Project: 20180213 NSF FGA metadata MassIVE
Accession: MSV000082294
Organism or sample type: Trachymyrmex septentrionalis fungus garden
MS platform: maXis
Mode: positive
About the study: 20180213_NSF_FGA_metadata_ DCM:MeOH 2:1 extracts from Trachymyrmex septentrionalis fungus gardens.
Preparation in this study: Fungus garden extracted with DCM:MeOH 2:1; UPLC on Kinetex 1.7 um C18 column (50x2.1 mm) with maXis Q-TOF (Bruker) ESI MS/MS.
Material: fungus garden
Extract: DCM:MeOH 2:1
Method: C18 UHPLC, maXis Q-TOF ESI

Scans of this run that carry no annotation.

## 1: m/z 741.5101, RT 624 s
161.0859: 11
270.2759: 10
349.0447: 10
415.0456: 11
482.3531: 10
552.3145: 12
572.3212: 10
674.9921: 10
685.4778: 11
686.4649: 11
739.4481: 10
739.5042: 13
739.5679: 13
741.5193: 100

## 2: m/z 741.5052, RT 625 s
243.1305: 10
259.2136: 11
267.1568: 14
281.0923: 16
293.0012: 14
388.3281: 16
481.1114: 13
521.4207: 11
572.1391: 11
617.3912: 12
677.3749: 10
685.4667: 13
685.5131: 18
741.5028: 100

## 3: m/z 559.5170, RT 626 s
113.0558: 4
123.9614: 2
211.1104: 4
290.9666: 3
314.9409: 2
324.0665: 3
358.1617: 2
432.0070: 2
454.3492: 2
457.2549: 2
474.9682: 2
489.4518: 2
515.3445: 2
559.5220: 100

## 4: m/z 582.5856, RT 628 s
142.9355: 8
281.2824: 28
281.3196: 11
282.2710: 100
283.2749: 18
283.2986: 13
285.9995: 10
299.2987: 23
299.3300: 12
300.3106: 10
511.5820: 9
531.2324: 9
537.5031: 8
537.6135: 10

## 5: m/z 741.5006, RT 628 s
133.0999: 52
137.1369: 81
230.0713: 63
248.1763: 50
248.9942: 57
320.2690: 59
390.3108: 100
463.2990: 56
515.1198: 56
559.5367: 67
632.9684: 59
672.6119: 95
675.5609: 56
681.2759: 61

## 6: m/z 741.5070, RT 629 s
151.1593: 69
173.0996: 86
217.1132: 88
277.2231: 84
285.0312: 84
385.2490: 80
391.3102: 64
454.2183: 87
460.9959: 100
559.5194: 71
683.4783: 85
686.5637: 87
737.5026: 93
739.8311: 65

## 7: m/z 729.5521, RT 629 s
158.9680: 5
301.2055: 5
337.1088: 4
433.3100: 43
434.3119: 12
435.3205: 6
649.0021: 5
685.4487: 100
685.6039: 6
686.4468: 60
687.4418: 21
688.4640: 6
727.4719: 10
727.6017: 6

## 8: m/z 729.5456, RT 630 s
107.0879: 9
427.4621: 8
433.3155: 75
434.3175: 30
435.3155: 19
438.2021: 10
593.5580: 8
684.5314: 9
685.4541: 100
685.5359: 16
686.4475: 83
687.4340: 17
687.4842: 10
727.5256: 20

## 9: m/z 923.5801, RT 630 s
190.9117: 14
223.0705: 14
507.3135: 13
569.1984: 85
569.2303: 100
570.2215: 64
576.4012: 13
641.4833: 14
645.2430: 34
646.2300: 31
656.0672: 11
796.5870: 21
913.5649: 13
920.6184: 17

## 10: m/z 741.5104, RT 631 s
187.0487: 4
209.1549: 3
249.1468: 5
277.2010: 3
287.1127: 4
384.9964: 3
499.2492: 4
613.0324: 4
660.9768: 3
725.6521: 4
729.8165: 4
736.6153: 5
738.2468: 4
741.5114: 100

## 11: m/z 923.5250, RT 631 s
217.1034: 9
297.1308: 9
355.0820: 12
569.2093: 100
570.2048: 27
571.2493: 10
645.2355: 34
646.2509: 20
647.2340: 8
691.2964: 10
919.6537: 18
920.6693: 12
920.6906: 12
923.5225: 25

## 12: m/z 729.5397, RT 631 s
330.1798: 10
338.1150: 9
343.1127: 9
433.3136: 63
434.3011: 16
439.0361: 17
564.0630: 9
685.4337: 100
686.4286: 66
687.4226: 14
687.4602: 14
687.5093: 9
727.5320: 21
727.5744: 14

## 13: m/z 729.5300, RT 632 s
183.0059: 11
319.2340: 12
433.3029: 69
434.3106: 44
685.3493: 13
685.4376: 100
686.4350: 53
686.4595: 62
686.7971: 10
687.4412: 18
687.4834: 11
688.9795: 9
727.4804: 24
727.5126: 33

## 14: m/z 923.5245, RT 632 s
271.0579: 20
311.1103: 30
357.0104: 16
442.2230: 17
460.2267: 16
563.2173: 19
569.2012: 100
570.2189: 36
645.2180: 41
646.2246: 22
729.5317: 18
802.5659: 16
845.0673: 22
919.6702: 22

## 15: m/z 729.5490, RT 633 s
337.1094: 11
433.3054: 83
434.2841: 20
434.3219: 12
685.4355: 100
686.3754: 17
686.4296: 73
687.4187: 17
687.4539: 13
701.5806: 9
713.5294: 9
727.5031: 11
727.5424: 23
729.5402: 23

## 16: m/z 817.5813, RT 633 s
131.0279: 32
154.0796: 30
222.9751: 33
237.0593: 31
318.9923: 34
328.1821: 31
351.0177: 28
595.3203: 30
615.4691: 27
707.4564: 34
708.8282: 28
758.9514: 30
814.5577: 28
815.0427: 100

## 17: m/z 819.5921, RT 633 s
157.1327: 32
158.9815: 31
250.1498: 30
262.1095: 35
346.2059: 36
512.9688: 31
616.4979: 35
663.5482: 33
679.5458: 32
705.4196: 63
708.4500: 32
733.3412: 31
782.9924: 36
817.5629: 100

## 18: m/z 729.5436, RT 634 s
131.0296: 16
319.2268: 19
375.3160: 15
430.3064: 17
433.3070: 89
434.3089: 61
640.5546: 15
685.4340: 73
686.4539: 100
687.4619: 19
725.6013: 15
727.4893: 19
727.5334: 17
727.5746: 30

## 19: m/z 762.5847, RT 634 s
237.1642: 13
259.2427: 13
260.1153: 14
336.2278: 19
363.1801: 13
448.3306: 15
494.3443: 17
580.2676: 17
606.4777: 24
607.4648: 17
631.4420: 13
650.4786: 14
702.8402: 13
762.5919: 100

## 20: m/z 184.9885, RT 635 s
97.9665: 18
98.9593: 36
99.9653: 27
114.9522: 14
116.9718: 100
117.9436: 18
117.9783: 34
118.9610: 54
119.9719: 21
126.9615: 70
127.9686: 26
128.9599: 28
129.9641: 15
161.9509: 18

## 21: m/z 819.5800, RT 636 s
114.0572: 59
117.9646: 58
370.9216: 59
505.3485: 71
577.3275: 54
634.5387: 53
685.3709: 61
685.5132: 63
707.4090: 76
707.4645: 100
750.1837: 68
777.1187: 63
785.5561: 66
817.7717: 63

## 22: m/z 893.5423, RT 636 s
181.0011: 18
336.9851: 17
397.3323: 14
418.2149: 14
539.2474: 100
540.2368: 38
540.2632: 42
570.2371: 16
583.2450: 14
595.4341: 15
615.2701: 27
615.3097: 20
616.2640: 21
893.5385: 46

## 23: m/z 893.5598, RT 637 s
125.0673: 12
155.1124: 13
165.0978: 11
217.1186: 11
539.2466: 100
540.2371: 27
550.2358: 15
583.2366: 21
615.2345: 25
615.2674: 20
616.2731: 20
616.3040: 18
756.3962: 12
893.5479: 51

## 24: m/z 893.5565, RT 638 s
329.1353: 6
530.0514: 6
539.2383: 100
540.2521: 28
541.2580: 7
583.2609: 9
599.0319: 6
615.2195: 8
615.2725: 38
616.2715: 22
627.4594: 7
743.3708: 7
802.8507: 6
893.5496: 58

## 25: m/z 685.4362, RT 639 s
157.0928: 11
228.1601: 11
231.1081: 10
309.1507: 10
319.1066: 12
331.1847: 13
337.2723: 9
409.7575: 11
430.1508: 9
615.4966: 37
616.4902: 27
652.4772: 10
683.3013: 9
685.4317: 100

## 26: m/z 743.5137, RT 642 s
142.9453: 24
226.1377: 23
254.9861: 18
286.2207: 32
311.1884: 23
312.0818: 20
313.1858: 29
450.9931: 18
482.3928: 19
517.0228: 20
687.4599: 23
738.9283: 18
741.0883: 22
741.5297: 100

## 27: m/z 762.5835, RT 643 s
152.0676: 6
241.1593: 5
316.1205: 6
400.2466: 6
418.2501: 7
433.2777: 7
492.3463: 6
494.3481: 8
538.3408: 8
606.4758: 7
650.4611: 26
651.4601: 8
759.6327: 6
762.5857: 100

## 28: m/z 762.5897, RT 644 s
101.0743: 8
128.0306: 8
184.0935: 10
271.0957: 7
306.1532: 7
317.1212: 7
390.1926: 7
464.2659: 9
539.3300: 7
606.4730: 9
650.4584: 18
651.4559: 7
760.5782: 8
762.5854: 100

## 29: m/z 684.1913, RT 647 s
149.0435: 26
221.1057: 32
225.0625: 32
239.0926: 37
340.9880: 35
341.0191: 56
341.0455: 40
342.0403: 32
355.0703: 100
356.0726: 29
359.0306: 93
360.0220: 35
400.9843: 26
429.0854: 64

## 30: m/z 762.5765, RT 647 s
260.1529: 17
262.1467: 17
293.1503: 22
306.1285: 19
321.1404: 21
408.2191: 20
418.2747: 18
474.3221: 28
520.3308: 18
538.3347: 58
539.3546: 20
606.5112: 19
650.4664: 100
651.4631: 61

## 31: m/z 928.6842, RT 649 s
514.3779: 15
526.9160: 14
560.3448: 15
570.2188: 14
598.2598: 12
599.2902: 14
649.1115: 15
726.2085: 12
816.5743: 13
868.6699: 15
925.5462: 13
926.5239: 20
926.6941: 19
928.6835: 100

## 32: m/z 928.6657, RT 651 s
115.9625: 56
141.9997: 61
221.1059: 54
242.1730: 58
360.1551: 61
362.1977: 62
683.2762: 72
733.4285: 54
868.6680: 60
908.5616: 72
925.5254: 75
926.5876: 100
926.6723: 72
926.7316: 89

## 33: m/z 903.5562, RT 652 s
281.0486: 23
355.0735: 39
492.2594: 33
515.2269: 37
515.2578: 24
520.2307: 25
547.2737: 28
563.2544: 27
575.2687: 65
606.2930: 51
661.3035: 64
662.3140: 69
886.5526: 27
903.5625: 100

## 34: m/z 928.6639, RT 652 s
122.9301: 78
226.9584: 84
280.1406: 79
360.1526: 83
361.2341: 84
542.2403: 90
575.0490: 82
619.1976: 92
627.2672: 94
683.2451: 81
868.6334: 86
907.5211: 81
925.5486: 100
926.6040: 83

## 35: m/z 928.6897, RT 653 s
175.9716: 12
224.1124: 13
272.1741: 15
391.2788: 15
597.2552: 12
683.2220: 12
683.2601: 18
684.2990: 15
801.5063: 13
925.5504: 17
926.5541: 17
926.6147: 15
926.7363: 14
928.6940: 100

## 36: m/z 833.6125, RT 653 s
195.1018: 8
222.1259: 8
222.1523: 10
226.0363: 10
249.0624: 9
249.1083: 8
267.0844: 32
285.0983: 12
347.0267: 10
430.9913: 8
529.3007: 8
831.5566: 9
831.6041: 31
833.6050: 100

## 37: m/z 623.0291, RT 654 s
103.0020: 17
269.9358: 13
289.9474: 16
413.9688: 16
413.9960: 18
415.9768: 31
455.9917: 16
475.9947: 22
477.9836: 41
540.0073: 100
541.0192: 19
557.9770: 19
558.0313: 36
623.0367: 96

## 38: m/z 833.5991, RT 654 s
147.1095: 9
221.0768: 7
249.0689: 8
251.0912: 7
267.0848: 21
299.0488: 11
521.2707: 7
721.4841: 15
730.3654: 7
761.5150: 8
765.6295: 7
831.0743: 6
831.5977: 20
833.6114: 100

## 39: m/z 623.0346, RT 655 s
186.9657: 12
250.8967: 9
289.9414: 11
331.9572: 11
352.9341: 9
393.9865: 23
394.9807: 9
415.9720: 13
455.9858: 33
475.9993: 18
477.9855: 24
540.0045: 100
558.0259: 24
623.0288: 48

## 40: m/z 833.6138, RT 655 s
175.0768: 13
189.0066: 12
249.0759: 12
250.0870: 15
267.0812: 27
414.2199: 13
465.3359: 12
492.1439: 13
569.0562: 16
587.4603: 12
797.5740: 15
831.5653: 15
831.5998: 13
833.6147: 100

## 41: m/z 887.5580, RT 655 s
133.9840: 15
155.1049: 12
235.0666: 11
374.2144: 12
515.2480: 25
567.2648: 10
593.2025: 10
593.2891: 27
608.2714: 10
609.2475: 16
748.6038: 10
819.3434: 11
839.5512: 11
887.5590: 100

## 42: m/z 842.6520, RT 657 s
298.1083: 19
503.2649: 23
521.2085: 17
549.1968: 16
565.2415: 47
566.2385: 22
568.2495: 18
727.5754: 18
728.4966: 17
729.5179: 14
731.5837: 14
822.2281: 20
840.6328: 38
842.6546: 100

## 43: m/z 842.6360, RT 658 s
149.1230: 21
292.1580: 19
504.2545: 22
535.3503: 20
565.1893: 38
565.2706: 51
566.2531: 53
728.5085: 19
730.5075: 29
730.5509: 33
757.9874: 21
839.6837: 25
840.5829: 58
840.6412: 100

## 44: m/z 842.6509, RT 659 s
177.0827: 10
225.0959: 10
315.2009: 12
478.2439: 10
481.3050: 9
503.2316: 12
503.2767: 11
565.2402: 31
566.2416: 10
623.3726: 11
730.5126: 47
732.5372: 10
840.6208: 21
842.6465: 100

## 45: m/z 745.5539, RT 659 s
203.0345: 5
313.1599: 6
397.1535: 5
404.2796: 5
409.1834: 8
419.2186: 5
521.3145: 19
522.3190: 6
544.3975: 6
633.4342: 32
634.4327: 7
657.4866: 6
743.5242: 8
745.5616: 100

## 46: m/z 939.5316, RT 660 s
491.2279: 18
513.2257: 32
535.2353: 100
536.2344: 32
541.2088: 18
558.2155: 18
585.1969: 20
601.1895: 19
661.2381: 56
813.5331: 61
814.5305: 70
835.5184: 30
836.5300: 24
837.5333: 19

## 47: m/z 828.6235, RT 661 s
240.1121: 8
336.1244: 8
343.2246: 6
350.2307: 7
391.2776: 46
416.0289: 7
463.2876: 7
480.3272: 7
576.4246: 10
576.4958: 8
646.9945: 7
716.5237: 8
826.4003: 8
828.6249: 100

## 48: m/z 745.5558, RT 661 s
140.0679: 4
410.1660: 4
420.3183: 3
489.2644: 4
521.3044: 9
522.3103: 3
589.3721: 3
633.3585: 4
633.4340: 34
634.4194: 18
713.5154: 3
742.6611: 5
743.5807: 4
745.5618: 100

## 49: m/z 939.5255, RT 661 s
513.2286: 31
514.2303: 23
535.2506: 100
536.2305: 34
573.2148: 33
574.2465: 36
617.2333: 43
661.2402: 27
813.5413: 58
813.5875: 31
814.5402: 46
816.5502: 31
835.5134: 41
939.5286: 68

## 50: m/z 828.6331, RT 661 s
194.1271: 11
200.1024: 12
207.1315: 18
222.1498: 17
222.1699: 16
267.1450: 13
279.1663: 11
378.2607: 16
390.2635: 10
391.2829: 100
392.2757: 19
575.4288: 18
608.3600: 11
716.5219: 14

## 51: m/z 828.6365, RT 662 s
117.9589: 14
165.0875: 10
194.1287: 23
207.1311: 12
325.1957: 8
389.2279: 8
391.2838: 100
392.2863: 19
393.2795: 8
480.3397: 8
575.4173: 18
685.4339: 8
716.5095: 14
717.4963: 10

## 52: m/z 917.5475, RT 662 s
492.2309: 21
506.1908: 18
535.2243: 26
552.2311: 34
579.1951: 32
579.2198: 33
580.2507: 20
581.2257: 20
607.2142: 25
621.2431: 27
639.2388: 100
899.4853: 23
899.5489: 18
900.5145: 23

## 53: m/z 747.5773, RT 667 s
342.7372: 2
523.3185: 9
524.3101: 3
633.4169: 7
633.4648: 2
634.4116: 2
635.4352: 20
635.5344: 4
636.4374: 5
636.5046: 4
637.4698: 3
745.5422: 6
745.5805: 8
747.5670: 100

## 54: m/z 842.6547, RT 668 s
161.1279: 10
279.0847: 7
281.1054: 15
406.2690: 12
604.4537: 8
616.4036: 9
728.4863: 15
730.5233: 10
731.5229: 12
784.4672: 8
839.2455: 8
840.6142: 19
840.6459: 25
842.6422: 100

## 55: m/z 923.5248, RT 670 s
211.1632: 15
551.2247: 21
553.2597: 17
569.2376: 13
570.2139: 16
595.2331: 16
601.2274: 11
627.2142: 15
627.2712: 16
645.2516: 100
646.2302: 34
646.2774: 24
647.2421: 14
920.4989: 13

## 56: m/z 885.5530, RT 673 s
158.9538: 14
190.9645: 9
261.1033: 8
509.3305: 7
531.2256: 9
558.4856: 7
575.2854: 10
610.2763: 9
748.5916: 9
750.9911: 8
829.5463: 7
881.5566: 7
883.5406: 9
885.5560: 100

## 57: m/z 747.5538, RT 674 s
150.9782: 9
521.3616: 19
633.4014: 19
633.4468: 30
634.3843: 11
634.4190: 11
635.4128: 14
635.5071: 9
636.3891: 9
636.5475: 9
745.4014: 10
745.5295: 100
745.5826: 73
747.5590: 51

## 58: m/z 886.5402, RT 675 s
259.0400: 69
281.0235: 100
316.1155: 76
400.1648: 79
446.2141: 85
517.9573: 89
573.3685: 73
595.2903: 58
607.2989: 78
666.5576: 90
675.0223: 67
693.5598: 72
825.5558: 59
884.3837: 57

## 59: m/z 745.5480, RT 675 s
133.9734: 88
160.9902: 71
250.9878: 60
413.3396: 59
425.2350: 57
521.3332: 54
633.3871: 57
633.4261: 100
633.4816: 69
634.4858: 51
654.9003: 47
673.5454: 49
743.6200: 92
743.6817: 53

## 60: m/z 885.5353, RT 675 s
119.9574: 7
129.9820: 6
217.0700: 6
421.1205: 6
427.2430: 6
503.2050: 6
548.2169: 9
559.2171: 8
575.2480: 11
575.2783: 6
681.2964: 6
730.6317: 7
825.5267: 8
885.5319: 100
